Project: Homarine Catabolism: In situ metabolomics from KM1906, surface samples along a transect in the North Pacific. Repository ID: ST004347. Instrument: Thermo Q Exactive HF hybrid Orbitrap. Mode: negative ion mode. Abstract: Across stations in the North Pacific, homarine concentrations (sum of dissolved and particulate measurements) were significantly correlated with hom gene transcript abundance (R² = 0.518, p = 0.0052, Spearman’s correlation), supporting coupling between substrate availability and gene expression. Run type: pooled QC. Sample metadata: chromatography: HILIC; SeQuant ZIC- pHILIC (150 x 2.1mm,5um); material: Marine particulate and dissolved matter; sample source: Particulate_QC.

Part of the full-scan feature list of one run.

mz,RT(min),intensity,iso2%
146.024,16.32,4.7e4,-
195.931,16.35,5.5e4,-
209.009,16.38,2.2e5,-
237.124,16.38,5.5e4,-
165.019,16.40,1.6e5,-
124.015,16.40,4.9e4,-
215.083,16.44,6.0e4,-
84.019,16.46,1.0e5,-
142.962,16.48,6.2e4,-
214.918,16.48,5.0e4,-
63.961,16.48,4.6e4,-
94.963,16.49,1.4e5,-
100.984,16.51,2.1e5,-
227.035,16.51,9.1e4,-
69.008,16.51,6.2e4,-
133.059,16.52,9.5e4,-
350.861,16.52,7.9e4,-
71.013,16.52,5.0e4,-
173.977,16.52,4.8e4,-
186.078,16.54,2.6e5,-
192.911,16.54,1.8e5,-
185.083,16.54,8.6e4,-
135.030,16.54,6.7e4,-
128.034,16.54,6.6e4,-
127.050,16.54,5.0e4,-
135.067,16.54,4.8e4,-
99.925,16.55,1.1e5,-
150.030,16.55,9.5e4,-
184.062,16.55,8.4e4,-
274.881,16.55,7.7e4,-
146.024,16.55,4.7e4,-
130.040,16.57,4.3e5,-
131.035,16.57,4.2e5,-
105.045,16.57,4.0e5,-
171.067,16.57,3.8e5,-
61.001,16.57,2.8e5,-
160.051,16.57,1.9e5,-
116.024,16.57,1.7e5,-
146.035,16.57,1.4e5,-
198.078,16.57,1.3e5,-
135.055,16.57,1.2e5,-
96.056,16.57,1.0e5,-
201.078,16.57,9.3e4,-
210.078,16.57,9.2e4,-
120.019,16.57,9.0e4,-
156.056,16.57,8.8e4,-
196.062,16.57,8.4e4,-
129.055,16.57,8.0e4,-
161.082,16.57,7.9e4,-
216.089,16.57,7.5e4,-
178.061,16.57,7.3e4,-
164.082,16.57,7.1e4,-
211.074,16.57,6.9e4,-
174.078,16.57,6.1e4,-
151.062,16.57,5.9e4,-
114.933,16.58,2.3e5,-
196.903,16.58,1.5e5,-
273.883,16.58,1.4e5,-
118.926,16.63,1.3e5,-
103.039,16.64,6.0e4,-
325.185,16.64,5.3e4,-
316.890,16.66,6.3e4,-
116.949,16.66,6.1e4,-
214.080,16.67,4.2e5,-
152.970,16.67,1.7e5,-
212.016,16.67,1.1e5,-
212.132,16.69,1.1e5,-
141.965,16.69,6.9e4,-
165.040,16.69,6.7e4,-
115.003,16.69,5.8e4,-
162.067,16.70,2.7e5,-
93.008,16.70,2.3e5,-
172.062,16.70,1.9e5,-
84.019,16.70,9.6e4,-
135.019,16.70,6.5e4,-
158.016,16.70,5.4e4,-
107.024,16.72,3.7e5,-
65.997,16.72,3.6e5,-
95.024,16.72,3.3e5,-
108.019,16.72,3.3e5,-
175.062,16.72,3.2e5,-
110.035,16.72,2.9e5,-
98.024,16.72,2.4e5,-
149.046,16.72,2.3e5,-
161.046,16.72,2.2e5,-
97.040,16.72,1.9e5,-
164.046,16.72,1.9e5,-
69.008,16.72,1.8e5,-
173.046,16.72,1.8e5,-
166.061,16.72,1.5e5,-
96.056,16.72,1.3e5,-
184.062,16.72,1.3e5,-
94.029,16.72,1.2e5,-
94.004,16.72,1.2e5,-
139.050,16.72,1.2e5,-
140.046,16.72,1.1e5,-
200.057,16.72,9.0e4,-
204.089,16.72,8.8e4,-
179.057,16.72,8.7e4,-
225.089,16.72,8.5e4,-
166.952,16.72,6.8e4,-
84.027,16.72,6.1e4,-
154.061,16.72,4.9e4,-
227.057,16.75,7.3e4,-
215.083,16.75,6.6e4,-
211.073,16.76,6.1e4,-
180.958,16.76,5.9e4,-
192.951,16.76,5.8e4,-
112.936,16.78,2.5e5,-
283.630,16.78,5.7e4,-
316.891,16.78,5.1e4,-
141.000,16.79,2.5e5,-
162.078,16.79,8.0e4,-
98.955,16.82,4.2e5,-
78.918,16.82,1.8e5,-
134.894,16.82,1.8e5,-
118.941,16.82,7.9e4,-
71.013,16.82,7.4e4,-
159.067,16.84,4.0e5,-
124.051,16.84,3.5e5,-
96.969,16.84,3.4e5,-
90.009,16.84,3.1e5,-
144.056,16.84,2.9e5,-
160.051,16.84,2.5e5,-
116.024,16.84,2.3e5,-
146.071,16.84,2.0e5,-
178.061,16.84,1.5e5,-
158.046,16.84,1.4e5,-
89.013,16.84,1.4e5,-
201.078,16.84,1.3e5,-
191.093,16.84,1.2e5,-
164.082,16.84,1.2e5,-
100.039,16.84,1.1e5,-
200.094,16.84,1.1e5,-
185.083,16.84,1.1e5,-
119.060,16.84,1.1e5,-
142.040,16.84,1.0e5,-
158.072,16.84,9.2e4,-
199.062,16.84,7.9e4,-
215.068,16.84,7.7e4,-
162.030,16.84,7.4e4,-
172.070,16.84,6.4e4,-
212.235,16.85,1.2e5,-
174.974,16.85,6.6e4,-
272.925,16.87,7.7e4,-
176.046,16.87,6.9e4,-
212.018,16.88,1.2e5,-
146.097,16.88,4.5e4,-
151.039,16.90,5.6e4,-
177.078,16.91,2.7e5,-
111.019,16.91,2.0e5,-
202.073,16.91,1.9e5,-
190.073,16.91,1.8e5,-
216.089,16.91,1.7e5,-
205.073,16.91,9.9e4,-
183.067,16.91,9.6e4,-
165.077,16.91,9.6e4,-
227.057,16.91,7.8e4,-
214.933,16.91,7.5e4,-
151.062,16.91,7.5e4,-
156.056,16.91,7.5e4,-
132.019,16.91,6.5e4,-
180.958,16.91,5.6e4,-
116.949,16.91,5.1e4,-
203.936,16.91,4.8e4,-
125.035,16.93,3.0e5,-
147.067,16.93,2.4e5,-
187.062,16.93,2.0e5,-
114.019,16.93,1.5e5,-
135.055,16.93,1.2e5,-
110.043,16.93,1.1e5,-
127.050,16.93,1.1e5,-
98.966,16.93,1.1e5,-
135.035,16.93,6.2e4,-
98.035,16.93,5.8e4,-
81.045,16.94,3.8e5,-
86.024,16.94,3.6e5,-
111.055,16.94,2.4e5,-
113.035,16.94,1.2e5,-
204.089,16.94,7.2e4,-
230.105,16.94,7.1e4,-
159.030,16.94,6.8e4,-
112.039,16.94,6.3e4,-
122.024,16.94,4.6e4,-
63.961,16.96,5.5e4,-
227.039,16.97,1.1e5,-
228.089,16.97,8.5e4,-
61.001,17.00,2.6e5,-
119.024,17.00,1.7e5,-
61.018,17.00,1.5e5,-
133.040,17.00,1.4e5,-
146.054,17.00,7.9e4,-
174.067,17.02,1.0e5,-
196.062,17.02,5.6e4,-
255.100,17.02,5.6e4,-
61.017,17.03,2.5e5,-
211.912,17.03,1.7e5,-
135.982,17.03,1.1e5,-
115.003,17.03,7.1e4,-
146.024,17.03,6.2e4,-
112.998,17.05,8.2e4,-
132.019,17.05,5.7e4,-
117.045,17.05,4.7e4,-
75.008,17.06,1.4e5,-
67.029,17.06,1.1e5,-
160.062,17.06,9.0e4,-
203.093,17.06,7.6e4,-
152.917,17.06,5.2e4,-
93.033,17.08,2.9e5,-
206.163,17.08,6.1e4,-
96.976,17.09,4.1e5,-
61.998,17.09,1.7e5,-
235.121,17.09,4.8e4,-
110.035,17.11,3.9e5,-
173.083,17.11,1.7e5,-
138.030,17.11,1.2e5,-
104.024,17.11,9.6e4,-
79.029,17.11,9.5e4,-
135.067,17.11,8.2e4,-
72.992,17.11,8.1e4,-
156.056,17.11,6.6e4,-
151.050,17.11,5.7e4,-
129.030,17.11,4.7e4,-
122.035,17.12,4.1e5,-
123.055,17.12,3.4e5,-
82.040,17.12,3.3e5,-
66.009,17.12,3.3e5,-
186.078,17.12,2.9e5,-
189.078,17.12,2.5e5,-
138.066,17.12,2.4e5,-
121.040,17.12,2.3e5,-
137.035,17.12,1.7e5,-
134.071,17.12,1.6e5,-
146.035,17.12,1.5e5,-
74.024,17.12,1.4e5,-
96.008,17.12,1.3e5,-
99.019,17.12,1.3e5,-
152.046,17.12,1.3e5,-
123.019,17.12,1.2e5,-
150.030,17.12,1.1e5,-
108.056,17.12,1.0e5,-
227.039,17.12,9.8e4,-
120.019,17.12,9.5e4,-
193.073,17.12,8.5e4,-
183.067,17.12,7.8e4,-
203.057,17.12,5.5e4,-
140.046,17.14,1.0e5,-
98.035,17.14,8.6e4,-
162.078,17.14,6.5e4,-
94.040,17.14,6.3e4,-
203.935,17.14,5.4e4,-
128.034,17.15,5.9e4,-
122.035,17.17,3.7e5,-
225.089,17.17,9.8e4,-
200.057,17.17,9.5e4,-
127.050,17.17,9.3e4,-
191.057,17.17,8.7e4,-
179.057,17.17,6.9e4,-
110.024,17.17,6.2e4,-
76.003,17.17,5.8e4,-
100.003,17.17,5.1e4,-
157.000,17.20,5.2e4,-
272.924,17.21,7.7e4,-
157.997,17.21,5.4e4,-
249.970,17.21,5.1e4,-
137.940,17.23,2.5e5,-
232.924,17.23,1.0e5,-
71.013,17.23,7.0e4,-
63.961,17.24,6.0e4,-
96.976,17.26,4.3e5,-
92.966,17.26,6.1e4,-
243.100,17.26,4.5e4,-
180.958,17.27,6.3e4,-
188.954,17.29,7.1e4,-
89.013,17.32,8.2e4,-
174.974,17.32,7.5e4,-
61.017,17.34,3.1e5,-
94.992,17.34,5.5e4,-
77.968,17.38,1.4e5,-
174.954,17.38,8.1e4,-
325.185,17.38,6.6e4,-
128.034,17.38,6.6e4,-
61.036,17.38,6.2e4,-
93.017,17.41,7.1e4,-
172.007,17.43,5.6e4,-
212.240,17.44,5.9e4,-
192.911,17.44,4.5e4,-
120.019,17.47,5.8e4,-
173.977,17.47,5.3e4,-
139.050,17.49,8.1e4,-
100.039,17.49,7.7e4,-
214.934,17.49,6.3e4,-
92.959,17.49,5.3e4,-
179.057,17.49,4.8e4,-
145.097,17.50,1.0e5,-
192.951,17.50,7.0e4,-
138.030,17.50,5.6e4,-
61.017,17.52,2.6e5,-
227.042,17.52,9.6e4,-
179.941,17.52,7.9e4,-
142.962,17.55,7.4e4,-
143.071,17.55,5.3e4,-
203.089,17.55,5.0e4,-
151.039,17.55,4.7e4,-
136.978,17.58,5.7e4,-
136.051,17.59,4.2e5,-
65.013,17.59,3.9e5,-
66.009,17.59,2.6e5,-
110.035,17.59,2.6e5,-
82.040,17.59,2.5e5,-
65.997,17.59,2.2e5,-
156.000,17.59,1.7e5,-
97.040,17.59,9.8e4,-
152.046,17.59,9.2e4,-
110.043,17.59,7.4e4,-
69.008,17.59,7.0e4,-
258.921,17.59,4.8e4,-
105.045,17.61,3.7e5,-
82.029,17.61,3.7e5,-
120.056,17.61,3.7e5,-
122.035,17.61,2.7e5,-
150.066,17.61,2.7e5,-
61.001,17.61,2.6e5,-
157.051,17.61,2.4e5,-
107.024,17.61,2.2e5,-
149.046,17.61,1.6e5,-
111.055,17.61,1.4e5,-
202.073,17.61,1.1e5,-
216.089,17.61,8.5e4,-
183.067,17.61,6.8e4,-
184.062,17.61,6.3e4,-
84.019,17.61,6.3e4,-
200.094,17.61,5.4e4,-
131.035,17.62,3.6e5,-
156.056,17.62,7.3e4,-
174.067,17.62,7.3e4,-
71.013,17.62,7.1e4,-
158.046,17.62,6.0e4,-
162.078,17.62,5.2e4,-
98.966,17.64,7.4e4,-
92.049,17.65,2.2e5,-
68.024,17.65,8.8e4,-
225.089,17.65,8.5e4,-
93.019,17.65,7.2e4,-
228.089,17.65,6.4e4,-
210.078,17.65,6.1e4,-
123.901,17.67,9.1e4,-
174.954,17.67,6.3e4,-
146.024,17.67,5.5e4,-
134.071,17.68,9.0e4,-
103.039,17.68,5.1e4,-
157.007,17.68,4.9e4,-
112.998,17.71,1.0e5,-
91.021,17.73,3.5e5,-
300.854,17.73,9.3e4,-
85.028,17.73,8.6e4,-
174.974,17.73,6.2e4,-
219.175,17.74,5.4e4,-
122.035,17.76,1.9e5,-
212.133,17.76,1.1e5,-
87.044,17.77,3.9e5,-
278.872,17.77,1.9e5,-
139.930,17.77,1.5e5,-
240.896,17.77,1.4e5,-
167.927,17.77,9.2e4,-
196.922,17.77,6.6e4,-
270.066,17.79,1.4e5,-
198.905,17.79,1.0e5,-
212.240,17.79,6.2e4,-
180.958,17.80,5.6e4,-
260.861,17.82,3.0e5,-
146.920,17.82,1.3e5,-
276.839,17.82,8.4e4,-
294.849,17.82,6.9e4,-
283.630,17.82,5.6e4,-
80.011,17.83,8.6e4,-
139.432,17.83,8.4e4,-
158.016,17.83,5.5e4,-
260.874,17.85,1.5e5,-
212.017,17.85,1.2e5,-
204.911,17.85,7.0e4,-
63.961,17.86,4.8e4,-
145.051,17.88,4.2e5,-
120.056,17.88,2.9e5,-
122.035,17.88,2.5e5,-
318.852,17.88,1.1e5,-
198.078,17.88,9.3e4,-
135.035,17.88,6.5e4,-
140.046,17.88,6.4e4,-
165.040,17.88,6.2e4,-
212.134,17.89,1.0e5,-
146.071,17.89,1.0e5,-
72.992,17.89,8.2e4,-
84.019,17.89,7.1e4,-
142.962,17.89,6.9e4,-
143.070,17.89,5.5e4,-
61.017,17.91,2.3e5,-
212.235,17.91,1.1e5,-
172.007,17.91,5.3e4,-
212.131,17.94,1.0e5,-
